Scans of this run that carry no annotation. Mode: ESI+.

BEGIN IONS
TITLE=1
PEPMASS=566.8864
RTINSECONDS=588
226.950 100
430.908 71
295.119 44
117.963 39
158.958 36
149.826 33
304.918 33
200.960 31
326.891 31
299.300 31
376.927 30
133.992 28
278.278 28
252.896 27
362.854 27
90.980 27
233.907 27
360.012 27
195.100 25
428.769 24
144.985 24
283.174 23
434.824 23
234.881 23
320.952 23
327.686 23
339.350 22
432.779 22
END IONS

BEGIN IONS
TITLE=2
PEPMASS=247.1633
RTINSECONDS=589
124.087 100
165.110 47
247.165 40
80.945 26
92.066 25
207.125 25
125.104 24
107.959 23
204.990 20
208.164 19
222.986 16
165.136 10
124.158 5
END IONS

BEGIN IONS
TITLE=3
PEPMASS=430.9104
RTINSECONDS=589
226.948 100
158.964 36
90.977 28
428.295 26
429.312 25
107.963 18
234.899 14
294.917 14
228.944 13
347.195 12
292.975 12
231.106 11
301.132 11
294.943 11
312.824 10
362.928 10
258.008 10
160.036 10
428.414 10
353.143 10
213.045 9
373.165 9
428.336 9
190.021 8
428.221 8
227.971 7
371.175 7
219.035 7
END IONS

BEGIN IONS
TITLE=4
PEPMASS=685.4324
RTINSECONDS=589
685.437 100
216.924 29
243.172 26
477.051 24
343.025 23
468.829 22
669.228 21
362.917 20
546.370 20
680.543 19
273.934 18
120.978 17
169.018 17
295.898 17
313.274 17
326.905 17
352.899 17
664.741 17
170.064 17
552.820 17
480.880 17
226.945 16
460.230 16
364.742 16
422.878 16
293.186 15
441.310 15
665.454 15
END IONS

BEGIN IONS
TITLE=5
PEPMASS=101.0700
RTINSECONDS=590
101.070 100
100.112 38
101.248 32
100.530 27
100.394 11
END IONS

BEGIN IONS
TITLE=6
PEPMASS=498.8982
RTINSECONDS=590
226.949 100
158.967 67
294.928 29
172.121 25
362.917 25
159.968 24
90.977 23
202.091 23
167.042 22
184.895 22
479.300 20
496.515 19
161.016 19
432.841 19
294.955 18
363.043 18
243.932 17
430.922 17
168.040 16
353.314 16
295.946 16
371.148 16
496.391 16
496.798 16
437.107 15
468.261 15
496.484 15
433.283 15
END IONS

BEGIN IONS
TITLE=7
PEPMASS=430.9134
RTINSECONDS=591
226.951 100
90.978 36
158.961 34
429.317 23
362.927 23
190.016 17
184.885 16
319.057 15
294.939 14
428.399 14
306.886 13
284.916 13
306.281 13
428.296 11
311.283 11
258.004 11
353.812 10
262.936 10
136.979 9
193.089 9
365.115 8
429.164 8
429.226 8
196.864 8
332.802 8
227.956 7
397.216 7
236.918 7
END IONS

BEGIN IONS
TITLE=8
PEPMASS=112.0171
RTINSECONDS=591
78.999 100
97.009 81
100.012 78
87.999 68
107.017 59
END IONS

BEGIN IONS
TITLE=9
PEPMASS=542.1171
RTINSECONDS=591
542.115 100
283.047 28
226.948 25
301.058 19
337.953 17
434.771 17
540.147 16
97.076 16
303.055 15
158.963 15
209.066 15
268.953 15
336.930 15
472.912 15
232.969 15
540.407 15
167.050 14
358.013 14
154.942 14
200.949 14
270.977 14
223.087 14
404.916 14
205.064 13
242.173 13
410.756 13
520.211 13
227.054 13
END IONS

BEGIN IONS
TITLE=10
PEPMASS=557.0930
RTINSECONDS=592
557.095 100
352.900 38
420.882 22
216.922 20
267.098 20
158.966 19
226.955 18
362.922 15
256.208 14
226.986 14
236.878 14
197.107 13
224.137 13
90.976 13
91.978 13
517.612 13
199.049 12
218.911 12
351.983 12
260.955 11
555.428 11
273.159 11
342.390 11
357.983 11
134.013 10
354.890 10
459.698 10
554.560 10
END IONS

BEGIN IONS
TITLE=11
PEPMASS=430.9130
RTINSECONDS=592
226.951 100
158.965 96
90.974 44
226.990 37
429.315 37
362.936 35
294.944 30
223.099 22
362.927 22
130.159 22
219.071 21
317.965 20
141.095 19
312.298 19
311.301 18
227.072 18
428.284 17
209.081 17
296.091 16
429.239 16
340.252 15
107.965 15
256.883 15
228.966 14
362.117 14
227.951 13
358.871 12
175.942 11
END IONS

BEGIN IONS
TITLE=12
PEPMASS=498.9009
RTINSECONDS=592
226.950 100
158.965 31
90.977 29
362.923 17
191.141 13
80.952 12
123.935 12
242.907 12
124.086 12
184.889 12
171.147 12
229.038 12
309.214 12
430.911 11
233.185 11
252.871 11
431.169 11
250.947 10
495.131 10
205.999 10
317.986 10
96.923 9
497.396 9
366.937 9
295.096 9
217.142 8
496.570 8
372.844 8
END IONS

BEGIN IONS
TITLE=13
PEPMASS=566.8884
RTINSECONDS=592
226.952 100
430.912 74
564.608 36
357.190 33
90.978 33
227.960 31
296.851 30
431.057 29
444.936 28
282.275 26
158.965 26
324.943 26
454.314 26
363.949 25
362.925 25
384.756 24
294.936 23
200.822 23
216.925 23
128.951 22
140.058 22
431.189 22
236.918 22
434.900 21
269.270 20
320.864 20
498.902 20
549.545 20
END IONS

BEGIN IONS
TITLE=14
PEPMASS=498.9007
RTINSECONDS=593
226.951 100
158.961 84
362.926 79
204.908 30
184.889 23
226.893 22
386.181 22
90.978 22
283.091 21
198.928 20
320.873 20
92.982 20
496.495 19
227.955 19
299.291 19
365.112 19
479.814 19
495.755 18
496.322 18
430.917 17
168.007 17
364.850 17
228.954 16
422.651 15
366.188 15
192.877 14
386.877 14
139.833 13
END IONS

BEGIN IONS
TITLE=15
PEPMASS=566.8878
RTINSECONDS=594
226.951 100
158.964 55
362.921 32
430.920 25
230.965 17
124.088 16
294.939 16
295.086 15
281.928 14
326.867 14
90.982 12
498.885 12
147.065 12
312.326 11
243.952 11
391.359 10
453.777 10
227.960 10
228.915 10
242.839 10
264.997 10
232.011 10
431.912 10
282.981 9
363.935 9
498.921 9
432.902 9
291.908 9
END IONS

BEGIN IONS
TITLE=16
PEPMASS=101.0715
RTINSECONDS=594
101.071 100
76.538 33
END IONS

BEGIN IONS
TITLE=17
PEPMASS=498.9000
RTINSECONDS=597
226.949 100
158.962 38
430.909 28
263.123 15
427.880 15
227.938 14
228.954 14
182.899 14
362.929 14
80.952 14
90.975 14
197.034 14
89.058 13
291.867 12
363.923 11
184.888 10
497.258 10
97.004 10
164.919 10
497.335 10
252.877 10
308.749 10
200.952 9
360.658 9
362.976 9
365.103 9
441.073 9
294.949 9
END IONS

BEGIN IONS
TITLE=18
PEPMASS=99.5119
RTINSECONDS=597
97.009 100
87.004 91
98.007 60
89.001 59
78.999 55
88.023 52
96.009 43
97.029 43
88.004 33
77.996 25
79.020 24
97.950 22
92.948 20
74.935 19
END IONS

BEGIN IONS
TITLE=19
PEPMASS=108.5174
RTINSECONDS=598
87.004 100
98.013 92
96.010 28
107.017 22
95.009 21
86.006 20
77.004 19
90.946 12
90.965 10
97.033 7
87.088 6
100.014 5
99.859 3
END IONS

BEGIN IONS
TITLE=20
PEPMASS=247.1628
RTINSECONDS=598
124.086 100
190.109 41
220.040 37
215.904 35
212.138 35
186.897 32
139.992 31
225.027 31
231.941 30
164.103 27
213.963 26
189.111 26
220.916 26
236.957 26
148.086 25
191.009 25
227.944 25
186.996 24
247.162 24
170.126 23
209.946 23
156.895 22
204.922 22
205.150 22
221.147 22
232.908 21
223.949 21
137.972 20
END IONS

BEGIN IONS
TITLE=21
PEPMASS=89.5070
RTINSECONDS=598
87.004 100
79.017 55
88.003 26
77.998 13
86.008 9
81.015 4
END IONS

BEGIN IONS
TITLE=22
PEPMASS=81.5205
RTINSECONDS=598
79.018 100
81.521 8
78.993 8
79.519 7
79.377 5
79.460 4
79.212 3
END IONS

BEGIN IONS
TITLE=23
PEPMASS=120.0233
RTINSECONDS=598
84.961 100
114.984 72
111.027 57
85.006 54
114.021 52
109.013 48
98.011 47
110.028 47
97.995 39
112.962 38
102.969 34
115.970 31
94.943 30
108.965 28
112.914 28
101.962 28
113.964 28
83.058 23
100.014 13
113.941 9
END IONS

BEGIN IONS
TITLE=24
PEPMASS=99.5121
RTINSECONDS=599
97.010 100
88.003 89
87.003 67
97.026 50
98.005 36
96.009 33
88.023 30
79.019 24
92.957 13
96.888 13
91.023 12
92.890 11
76.933 11
78.998 10
90.008 10
82.016 9
89.037 9
74.934 8
END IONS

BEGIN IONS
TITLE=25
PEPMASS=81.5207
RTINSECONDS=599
79.018 100
79.519 10
77.182 3
END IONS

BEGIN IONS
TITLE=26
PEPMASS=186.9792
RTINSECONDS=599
163.963 100
181.950 68
163.942 60
119.973 48
181.979 46
145.925 42
145.952 33
129.971 29
101.970 28
100.933 27
128.951 27
159.970 26
144.961 26
125.981 26
144.999 24
93.898 24
118.986 24
136.951 23
165.110 23
97.991 22
80.099 21
121.971 21
180.020 21
153.974 21
118.934 20
164.965 20
97.971 19
100.971 19
END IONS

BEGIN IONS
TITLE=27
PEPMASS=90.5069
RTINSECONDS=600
88.023 100
79.018 76
87.005 19
88.003 9
80.019 8
89.004 8
78.000 6
88.882 5
END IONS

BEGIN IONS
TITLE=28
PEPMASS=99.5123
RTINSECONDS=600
87.006 100
97.011 30
88.003 27
97.954 27
88.020 25
82.011 24
97.027 23
88.052 22
90.944 22
97.117 13
END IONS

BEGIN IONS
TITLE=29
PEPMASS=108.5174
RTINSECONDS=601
87.004 100
96.009 60
77.997 21
98.015 16
95.011 13
86.005 11
95.029 11
99.897 9
99.955 6
99.088 5
END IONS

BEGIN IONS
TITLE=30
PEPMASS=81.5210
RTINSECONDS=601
79.018 100
79.521 13
76.190 3
79.831 3
END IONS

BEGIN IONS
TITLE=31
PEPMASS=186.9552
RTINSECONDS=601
181.950 100
163.939 61
163.967 53
114.968 44
135.945 34
129.973 32
142.967 32
118.942 27
144.927 26
116.105 26
86.962 25
153.955 24
98.961 24
119.956 24
144.000 24
147.959 23
100.935 22
117.983 22
84.957 21
100.972 21
143.974 21
165.939 21
101.964 21
105.936 21
118.988 21
123.941 21
132.037 20
121.980 19
END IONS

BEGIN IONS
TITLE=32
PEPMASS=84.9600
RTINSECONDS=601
84.958 100
END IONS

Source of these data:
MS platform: maXis
Study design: Forensic study of skin chemistry from swabs of volunteers' hands (fingers and palm) and of their personal objects such as phones, keys and wallets. Samples come from many healthy volunteers, analysed by LC-MS/MS.
Sample: method: C18 reverse phase, ESI positive, maXis Impact HD; run type: blank
Project: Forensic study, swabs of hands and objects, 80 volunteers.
